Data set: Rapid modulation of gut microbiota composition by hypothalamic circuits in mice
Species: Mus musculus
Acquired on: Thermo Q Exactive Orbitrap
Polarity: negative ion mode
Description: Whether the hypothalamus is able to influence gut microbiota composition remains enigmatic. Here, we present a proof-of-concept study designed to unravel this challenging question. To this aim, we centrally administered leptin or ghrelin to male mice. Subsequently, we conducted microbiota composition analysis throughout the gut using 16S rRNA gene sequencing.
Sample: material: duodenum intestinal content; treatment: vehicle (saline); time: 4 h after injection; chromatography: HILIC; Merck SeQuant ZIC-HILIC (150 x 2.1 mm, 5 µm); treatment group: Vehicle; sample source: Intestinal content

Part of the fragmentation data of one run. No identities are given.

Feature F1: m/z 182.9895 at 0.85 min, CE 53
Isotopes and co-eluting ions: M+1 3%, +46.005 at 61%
strong (>30%): 68.9959
medium (5-30%): 112.9872

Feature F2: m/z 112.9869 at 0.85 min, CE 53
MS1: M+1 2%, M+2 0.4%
strong (>30%): 68.9958
weak (<5%): 112.9869

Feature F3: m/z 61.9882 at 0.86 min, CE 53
strong (>30%): 61.9884

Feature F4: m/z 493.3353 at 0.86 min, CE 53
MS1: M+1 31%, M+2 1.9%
strong (>30%): 96.9612
medium (5-30%): 79.9578 493.3364
weak (<5%): 91.9891

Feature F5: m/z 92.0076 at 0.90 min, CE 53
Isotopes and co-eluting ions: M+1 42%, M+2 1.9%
strong (>30%): 68.8790 58.2518 54.6992

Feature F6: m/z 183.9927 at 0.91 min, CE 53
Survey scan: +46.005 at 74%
strong (>30%): 91.9886 91.9936 166.9306 70.6938 84.6135 62.4891

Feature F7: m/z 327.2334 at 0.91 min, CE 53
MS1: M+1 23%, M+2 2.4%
strong (>30%): 327.2335
medium (5-30%): 59.0139 283.2438 91.9877 91.9939 119.0516 185.0076 81.9538 143.0552 164.1628

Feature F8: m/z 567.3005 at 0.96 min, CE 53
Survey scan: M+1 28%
strong (>30%): 96.9611
medium (5-30%): 79.9578 567.3037

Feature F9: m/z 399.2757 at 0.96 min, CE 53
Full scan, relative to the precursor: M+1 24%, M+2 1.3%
strong (>30%): 79.9578 91.9942
medium (5-30%): 96.9612 91.9878 63.9626 312.1593 395.7921 143.9839

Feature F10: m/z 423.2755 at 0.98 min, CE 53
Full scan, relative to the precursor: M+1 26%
strong (>30%): 79.9578 96.9610 80.9657
medium (5-30%): 91.9898 405.2637 116.8415 79.1070 125.8444

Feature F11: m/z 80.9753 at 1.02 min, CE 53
strong (>30%): 67.5599 68.3834 61.1161

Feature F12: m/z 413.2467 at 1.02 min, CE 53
strong (>30%): 91.9897 79.9579 59.0139 186.1334
medium (5-30%): 184.0238 73.9837 50.0536

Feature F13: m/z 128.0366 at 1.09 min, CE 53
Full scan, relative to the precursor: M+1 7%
strong (>30%): 128.0368 55.0831 68.9811 70.0871

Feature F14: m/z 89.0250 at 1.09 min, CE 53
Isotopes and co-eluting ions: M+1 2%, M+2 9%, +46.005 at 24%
strong (>30%): 89.0252
medium (5-30%): 60.1503 78.5822 60.4721 52.2193

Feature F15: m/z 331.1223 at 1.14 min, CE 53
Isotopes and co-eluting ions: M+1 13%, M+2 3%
strong (>30%): 96.9611 79.9578
medium (5-30%): 331.1227 95.9532 251.1641
weak (<5%): 151.0786 165.9215 91.9915 102.0598 196.1272

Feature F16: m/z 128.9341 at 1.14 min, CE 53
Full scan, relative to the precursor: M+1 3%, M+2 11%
strong (>30%): 84.9438
medium (5-30%): 126.5576 97.4649 85.6320 91.9941 54.0910 82.1777 55.4856 52.7435

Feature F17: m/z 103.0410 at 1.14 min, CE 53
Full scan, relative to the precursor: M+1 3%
strong (>30%): 59.0138
medium (5-30%): 61.9883 89.3367 52.0401

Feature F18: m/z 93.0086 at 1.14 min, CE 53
strong (>30%): 57.0174 51.9432 57.9543

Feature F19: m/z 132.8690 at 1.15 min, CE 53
strong (>30%): 132.8694 91.9914
medium (5-30%): 52.8147 95.5420 65.1985 127.0475 51.7836

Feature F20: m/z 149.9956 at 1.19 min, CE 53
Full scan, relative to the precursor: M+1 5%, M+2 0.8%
strong (>30%): 91.9921 113.6336 74.3856 73.2706 51.3946 57.6375

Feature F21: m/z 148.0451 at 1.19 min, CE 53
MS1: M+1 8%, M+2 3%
strong (>30%): 57.9756
medium (5-30%): 148.0451 91.9904 103.8860 84.1144

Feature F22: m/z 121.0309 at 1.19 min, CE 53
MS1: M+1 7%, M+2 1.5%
strong (>30%): 121.0312
medium (5-30%): 108.0231 91.4350 108.7240 51.1106 67.7764 59.8232

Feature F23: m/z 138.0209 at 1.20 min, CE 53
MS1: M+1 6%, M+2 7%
strong (>30%): 138.0212 108.0232 91.9889 91.9939

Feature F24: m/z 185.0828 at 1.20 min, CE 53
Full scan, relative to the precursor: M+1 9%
strong (>30%): 168.9313 58.5079 53.5163 74.6214

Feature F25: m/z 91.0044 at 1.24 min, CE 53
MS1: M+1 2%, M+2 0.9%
strong (>30%): 82.8754 89.2785 53.8958 87.3774

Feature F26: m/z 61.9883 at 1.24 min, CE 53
strong (>30%): 61.9883

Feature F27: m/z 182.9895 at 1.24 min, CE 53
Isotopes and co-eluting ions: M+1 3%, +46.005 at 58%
strong (>30%): 68.9959 112.9872

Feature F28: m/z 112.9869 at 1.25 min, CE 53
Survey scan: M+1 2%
strong (>30%): 68.9959
weak (<5%): 112.9871

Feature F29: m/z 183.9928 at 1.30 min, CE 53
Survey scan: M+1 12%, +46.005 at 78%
strong (>30%): 68.9958 69.9992
medium (5-30%): 113.9902 112.9870 91.9895

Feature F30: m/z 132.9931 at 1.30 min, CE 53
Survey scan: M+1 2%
strong (>30%): 68.9958
medium (5-30%): 112.9874 93.9434 91.9930
weak (<5%): 65.9202

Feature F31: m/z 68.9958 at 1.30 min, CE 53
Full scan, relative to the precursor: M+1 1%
strong (>30%): 54.0360 51.5366 57.8182 55.5169 56.5562

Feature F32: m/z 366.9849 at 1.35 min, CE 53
strong (>30%): 61.9885 91.9891 68.9960 80.9653
medium (5-30%): 108.8926

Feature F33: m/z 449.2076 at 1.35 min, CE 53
strong (>30%): 398.2747 93.9946 392.8011 116.0810

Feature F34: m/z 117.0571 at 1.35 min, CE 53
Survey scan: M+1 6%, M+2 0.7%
strong (>30%): 117.0570 71.0503
weak (<5%): 73.0295

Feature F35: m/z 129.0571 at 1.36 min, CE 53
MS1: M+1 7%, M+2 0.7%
strong (>30%): 129.0572
medium (5-30%): 84.9439 77.4276 55.6479 113.7348 59.5986 53.7920

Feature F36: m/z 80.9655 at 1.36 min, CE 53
strong (>30%): 80.9657

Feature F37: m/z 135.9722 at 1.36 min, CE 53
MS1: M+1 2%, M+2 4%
strong (>30%): 135.9722 80.9656
medium (5-30%): 79.9580 105.9622
weak (<5%): 95.0318

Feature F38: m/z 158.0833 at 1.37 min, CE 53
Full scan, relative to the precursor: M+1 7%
strong (>30%): 74.0250
medium (5-30%): 158.0832 116.0733 91.9902 114.0938

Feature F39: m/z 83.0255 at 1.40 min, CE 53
strong (>30%): 83.0256
medium (5-30%): 62.9637 54.9812

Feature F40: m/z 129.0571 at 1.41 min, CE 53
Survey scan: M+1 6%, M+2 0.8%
strong (>30%): 91.9926 91.9876 106.8048 64.6224 99.6900

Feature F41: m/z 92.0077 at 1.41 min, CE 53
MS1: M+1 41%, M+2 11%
strong (>30%): 86.5192 57.4054 62.0277

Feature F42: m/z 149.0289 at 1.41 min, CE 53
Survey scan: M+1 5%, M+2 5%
strong (>30%): 91.9921 149.0295 134.8396 103.0412

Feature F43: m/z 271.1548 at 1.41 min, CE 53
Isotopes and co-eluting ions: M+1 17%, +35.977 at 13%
strong (>30%): 271.1555 73.0299 197.1192 91.9946 91.9895
medium (5-30%): 160.8010 158.8677 91.9021

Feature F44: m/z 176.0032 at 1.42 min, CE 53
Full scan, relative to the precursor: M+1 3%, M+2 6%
strong (>30%): 96.0464 91.9896
medium (5-30%): 94.9645 172.7972 66.9829

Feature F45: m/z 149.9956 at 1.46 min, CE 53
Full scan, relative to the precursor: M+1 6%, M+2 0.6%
strong (>30%): 149.9959 106.0060
medium (5-30%): 91.9893 75.9608 75.0288

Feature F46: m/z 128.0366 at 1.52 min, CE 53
strong (>30%): 128.0369
medium (5-30%): 74.4190 117.5652 95.4429 81.2292 53.9091 75.0915

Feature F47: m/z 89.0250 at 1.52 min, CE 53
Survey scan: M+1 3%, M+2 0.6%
strong (>30%): 89.0250
weak (<5%): 71.0141 87.0093 58.9360 71.0010

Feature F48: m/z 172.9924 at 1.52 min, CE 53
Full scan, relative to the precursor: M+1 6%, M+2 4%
strong (>30%): 93.0355
medium (5-30%): 172.9925 79.9578

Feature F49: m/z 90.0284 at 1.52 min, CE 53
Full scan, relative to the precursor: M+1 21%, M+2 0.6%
strong (>30%): 90.0285
weak (<5%): 72.0173 88.0130

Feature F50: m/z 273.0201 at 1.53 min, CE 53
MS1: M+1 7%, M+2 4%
strong (>30%): 68.9959 89.0252
medium (5-30%): 112.9871
weak (<5%): 182.9895 91.9907

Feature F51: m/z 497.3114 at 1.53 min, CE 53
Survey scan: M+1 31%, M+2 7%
strong (>30%): 89.0251
medium (5-30%): 407.2810 497.3120 96.9611 79.9575
weak (<5%): 80.9658 91.9939

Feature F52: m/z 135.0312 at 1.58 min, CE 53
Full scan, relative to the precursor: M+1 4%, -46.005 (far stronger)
strong (>30%): 89.0252
medium (5-30%): 91.9901

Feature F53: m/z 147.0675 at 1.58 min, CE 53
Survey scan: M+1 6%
strong (>30%): 59.0138
medium (5-30%): 147.0673 57.0346 91.9916

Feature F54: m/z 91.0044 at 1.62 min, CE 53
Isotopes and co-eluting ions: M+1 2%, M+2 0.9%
strong (>30%): 86.7054 88.8416 56.3404 56.4800 59.3393

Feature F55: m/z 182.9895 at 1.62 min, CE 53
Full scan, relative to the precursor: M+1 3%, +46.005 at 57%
strong (>30%): 68.9958
medium (5-30%): 112.9871

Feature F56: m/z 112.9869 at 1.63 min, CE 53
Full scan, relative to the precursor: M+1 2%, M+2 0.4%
strong (>30%): 68.9959
weak (<5%): 112.9869

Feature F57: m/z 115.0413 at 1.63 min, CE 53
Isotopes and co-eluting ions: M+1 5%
strong (>30%): 91.9926 115.0415 71.1026 53.9596

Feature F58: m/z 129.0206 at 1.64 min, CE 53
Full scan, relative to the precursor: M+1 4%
strong (>30%): 84.9438
medium (5-30%): 112.1010 91.9895 85.0636 129.0211 57.9865 52.9157

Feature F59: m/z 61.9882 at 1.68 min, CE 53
strong (>30%): 61.9883

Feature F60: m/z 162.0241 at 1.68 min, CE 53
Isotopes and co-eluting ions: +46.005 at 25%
strong (>30%): 91.9899 107.4302 80.7499 67.3014

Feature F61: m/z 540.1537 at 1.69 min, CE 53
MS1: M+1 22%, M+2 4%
strong (>30%): 121.0309 119.0516 241.0874 93.0354 321.0442
medium (5-30%): 79.9578 91.0560 135.0466 65.0396
weak (<5%): 67.0190

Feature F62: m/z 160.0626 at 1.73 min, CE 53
strong (>30%): 91.9902 136.8145 92.7940 119.4460 70.0874 80.6200 55.7961 54.3532 63.9933

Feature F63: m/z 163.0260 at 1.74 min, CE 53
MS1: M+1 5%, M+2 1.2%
strong (>30%): 91.9916 65.8210 50.7686 73.4761

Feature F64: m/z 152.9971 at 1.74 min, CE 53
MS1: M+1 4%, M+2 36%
strong (>30%): 86.6914 123.7485 65.3463 149.4698 66.6898 118.6793 72.3697

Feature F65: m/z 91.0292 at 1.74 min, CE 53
strong (>30%): 91.0295
medium (5-30%): 86.6942 51.7095 58.7180

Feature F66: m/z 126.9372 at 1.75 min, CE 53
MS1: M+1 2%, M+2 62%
strong (>30%): 82.9466
medium (5-30%): 91.9913 72.2273 105.2215 60.6107

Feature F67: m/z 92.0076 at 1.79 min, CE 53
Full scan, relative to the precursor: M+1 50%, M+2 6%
strong (>30%): 59.5583 66.5849 55.7748 62.9224

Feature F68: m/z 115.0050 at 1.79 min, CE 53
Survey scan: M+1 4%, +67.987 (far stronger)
strong (>30%): 71.0140
medium (5-30%): 115.0052 91.9923
weak (<5%): 68.9956 67.9640

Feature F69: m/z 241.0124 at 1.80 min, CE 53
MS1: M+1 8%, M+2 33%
strong (>30%): 91.9933 197.1334 73.0663 82.0370 52.0420

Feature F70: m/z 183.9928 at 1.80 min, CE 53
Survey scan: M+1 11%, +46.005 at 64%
strong (>30%): 68.9959 69.9993
medium (5-30%): 113.9906 91.9904 112.9878 108.0118 123.0977 68.0675 57.0591

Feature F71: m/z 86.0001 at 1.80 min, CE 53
strong (>30%): 86.0002
medium (5-30%): 60.4880 54.2391 67.6126

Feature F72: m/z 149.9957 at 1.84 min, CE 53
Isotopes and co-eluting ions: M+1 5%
strong (>30%): 149.9961 91.9887 106.0058
medium (5-30%): 66.2266 79.6397 79.6016 69.2651 62.5849

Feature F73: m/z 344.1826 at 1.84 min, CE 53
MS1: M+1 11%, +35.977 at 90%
strong (>30%): 79.9578
medium (5-30%): 91.9908 271.2418 264.8345 53.0208

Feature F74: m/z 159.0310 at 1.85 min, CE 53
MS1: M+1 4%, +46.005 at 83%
strong (>30%): 59.0138 91.9918 115.0413 85.0197 104.9425 54.9680 141.8198

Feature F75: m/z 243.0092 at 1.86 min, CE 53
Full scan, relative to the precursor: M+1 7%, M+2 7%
strong (>30%): 91.9912 161.0475
medium (5-30%): 53.0598 53.0183 75.9004

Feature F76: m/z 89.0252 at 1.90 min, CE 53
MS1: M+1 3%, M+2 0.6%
strong (>30%): 89.0251
weak (<5%): 71.0139 87.0094 62.0566

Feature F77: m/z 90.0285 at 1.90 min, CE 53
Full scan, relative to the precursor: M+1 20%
strong (>30%): 90.0285
medium (5-30%): 60.0727 80.1224 73.6395

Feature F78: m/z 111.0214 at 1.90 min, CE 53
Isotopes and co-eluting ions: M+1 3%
strong (>30%): 111.0214
weak (<5%): 91.9934 79.9578 91.9885 68.0142

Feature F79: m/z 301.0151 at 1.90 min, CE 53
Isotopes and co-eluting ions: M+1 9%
strong (>30%): 73.0297 117.0208
medium (5-30%): 68.9959 99.0101
weak (<5%): 78.9595

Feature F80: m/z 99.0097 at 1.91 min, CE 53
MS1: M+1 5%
strong (>30%): 99.0098 91.9895
medium (5-30%): 71.0140 55.0188 57.9757

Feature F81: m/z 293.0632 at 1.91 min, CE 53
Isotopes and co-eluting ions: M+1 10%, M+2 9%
strong (>30%): 79.9578 124.0088
medium (5-30%): 80.9657 293.0638 93.9741
weak (<5%): 91.9903 149.0618 106.9817

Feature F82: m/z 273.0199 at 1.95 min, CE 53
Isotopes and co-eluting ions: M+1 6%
strong (>30%): 68.9959
medium (5-30%): 89.0253 112.9872
weak (<5%): 91.9896 91.9942 203.1063

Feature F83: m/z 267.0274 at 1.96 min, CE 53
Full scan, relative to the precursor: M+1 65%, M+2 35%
strong (>30%): 91.9917 83.0143 201.1060 126.1019 69.0349 85.0301 61.0731

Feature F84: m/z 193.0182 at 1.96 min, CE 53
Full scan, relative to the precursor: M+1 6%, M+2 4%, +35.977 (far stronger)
strong (>30%): 80.9657
medium (5-30%): 91.9917 79.9577 193.0187
weak (<5%): 138.0106

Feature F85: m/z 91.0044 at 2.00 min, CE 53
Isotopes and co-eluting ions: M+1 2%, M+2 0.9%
strong (>30%): 86.7019 50.2542 84.6082 55.9260 80.3269 56.4097

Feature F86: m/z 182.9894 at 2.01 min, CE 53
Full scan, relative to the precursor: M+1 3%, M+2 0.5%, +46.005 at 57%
strong (>30%): 68.9958
medium (5-30%): 112.9871

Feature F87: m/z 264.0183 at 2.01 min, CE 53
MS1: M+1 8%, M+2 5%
strong (>30%): 57.9756

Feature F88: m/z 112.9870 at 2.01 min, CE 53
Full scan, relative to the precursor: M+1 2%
strong (>30%): 68.9959
weak (<5%): 112.9873

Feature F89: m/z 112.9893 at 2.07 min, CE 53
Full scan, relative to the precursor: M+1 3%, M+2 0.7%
strong (>30%): 68.9959
weak (<5%): 112.9877

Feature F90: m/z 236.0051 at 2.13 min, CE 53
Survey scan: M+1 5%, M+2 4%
strong (>30%): 61.9884
medium (5-30%): 91.9894 129.4750 105.8864
weak (<5%): 93.7713 84.1921 66.6876

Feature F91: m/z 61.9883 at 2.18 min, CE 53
strong (>30%): 61.9883

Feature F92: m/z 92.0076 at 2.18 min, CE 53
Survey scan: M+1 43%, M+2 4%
strong (>30%): 80.8525 58.7957 59.0183

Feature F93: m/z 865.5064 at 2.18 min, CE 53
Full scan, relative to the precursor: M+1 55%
strong (>30%): 865.5101 78.9595
medium (5-30%): 91.9909 831.2872 346.0972 338.7764 71.0143
weak (<5%): 65.0283

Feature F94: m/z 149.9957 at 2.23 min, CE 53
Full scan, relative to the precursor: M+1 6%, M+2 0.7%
strong (>30%): 149.9959 91.9924 106.0059
medium (5-30%): 96.0935 53.0757

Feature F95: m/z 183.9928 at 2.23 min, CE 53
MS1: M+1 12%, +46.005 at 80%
strong (>30%): 68.9958 69.9992
medium (5-30%): 113.9906 91.9903 112.9871 108.9516

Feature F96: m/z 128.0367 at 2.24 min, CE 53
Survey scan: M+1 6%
strong (>30%): 128.0371 78.2672 85.4267 75.6329 81.7868

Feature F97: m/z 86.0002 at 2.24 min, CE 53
strong (>30%): 86.0003
medium (5-30%): 77.4715 65.9776 68.8432 61.8913

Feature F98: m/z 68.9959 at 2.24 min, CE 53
strong (>30%): 63.9622 51.9793

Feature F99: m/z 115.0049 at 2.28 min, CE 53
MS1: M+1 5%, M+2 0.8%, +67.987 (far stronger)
strong (>30%): 71.0140 91.9899 115.0052
medium (5-30%): 59.0136

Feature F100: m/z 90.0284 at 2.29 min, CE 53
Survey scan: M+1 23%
strong (>30%): 90.0285
medium (5-30%): 74.3341 64.6636 52.8202

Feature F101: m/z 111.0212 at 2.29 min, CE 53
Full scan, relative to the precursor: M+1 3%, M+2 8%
strong (>30%): 111.0214 91.9904
medium (5-30%): 83.0146

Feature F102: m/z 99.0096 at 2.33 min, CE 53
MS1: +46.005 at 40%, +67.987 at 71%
strong (>30%): 91.9901 87.8019 82.7094 62.6534 75.8059

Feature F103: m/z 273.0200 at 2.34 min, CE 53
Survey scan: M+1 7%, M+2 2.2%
strong (>30%): 68.9958 89.0249
medium (5-30%): 112.9869 138.9601 116.9122 135.9634 64.0481 78.8892

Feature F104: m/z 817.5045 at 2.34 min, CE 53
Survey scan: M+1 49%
strong (>30%): 78.9595 817.5049 279.2344
medium (5-30%): 91.9940 91.9880 780.3340 59.0138 278.8219 279.2587

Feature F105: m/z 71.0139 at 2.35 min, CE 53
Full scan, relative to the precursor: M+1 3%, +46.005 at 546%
strong (>30%): 71.0140

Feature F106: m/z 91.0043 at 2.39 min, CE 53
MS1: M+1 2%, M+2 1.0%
strong (>30%): 85.4211 57.3253 51.4372 85.9962 51.9160

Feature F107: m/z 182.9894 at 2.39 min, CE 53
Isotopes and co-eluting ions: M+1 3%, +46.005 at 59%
strong (>30%): 68.9958
medium (5-30%): 112.9870

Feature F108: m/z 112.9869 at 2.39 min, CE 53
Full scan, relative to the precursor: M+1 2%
strong (>30%): 68.9959
weak (<5%): 112.9871

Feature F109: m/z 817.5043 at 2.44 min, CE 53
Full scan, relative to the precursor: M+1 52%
strong (>30%): 78.9595
medium (5-30%): 91.9934 780.3378 91.9878 279.2328 399.8730

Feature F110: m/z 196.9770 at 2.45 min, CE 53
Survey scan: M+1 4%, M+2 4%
strong (>30%): 80.9658 96.9613 100.0131 59.0138 179.9695 79.9578 60.0173
medium (5-30%): 80.9575 91.9895 97.9607

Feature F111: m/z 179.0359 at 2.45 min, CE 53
strong (>30%): 80.9656 135.0466
medium (5-30%): 79.9579 134.0393 179.0382
weak (<5%): 89.0410 97.0326 91.9923 97.8691

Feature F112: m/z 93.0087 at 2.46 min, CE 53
strong (>30%): 93.0102 65.0146 64.0067
medium (5-30%): 65.9984

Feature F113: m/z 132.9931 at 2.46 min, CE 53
strong (>30%): 68.9958 91.9914
medium (5-30%): 104.6004 119.7608 93.5303 82.5059

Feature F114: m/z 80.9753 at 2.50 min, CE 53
strong (>30%): 71.1891 74.7274 53.0130

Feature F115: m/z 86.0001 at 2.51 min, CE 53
strong (>30%): 82.7646 73.1910 75.1032

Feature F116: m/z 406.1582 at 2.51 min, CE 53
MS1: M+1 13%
strong (>30%): 61.9883
medium (5-30%): 87.0572 91.9891 343.1616 88.0413 124.9939 115.9039 371.8010

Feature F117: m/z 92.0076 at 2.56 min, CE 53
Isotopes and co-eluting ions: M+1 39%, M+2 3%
strong (>30%): 74.0388 81.0073 67.1805 69.2180

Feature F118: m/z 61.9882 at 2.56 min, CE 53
strong (>30%): 61.9884
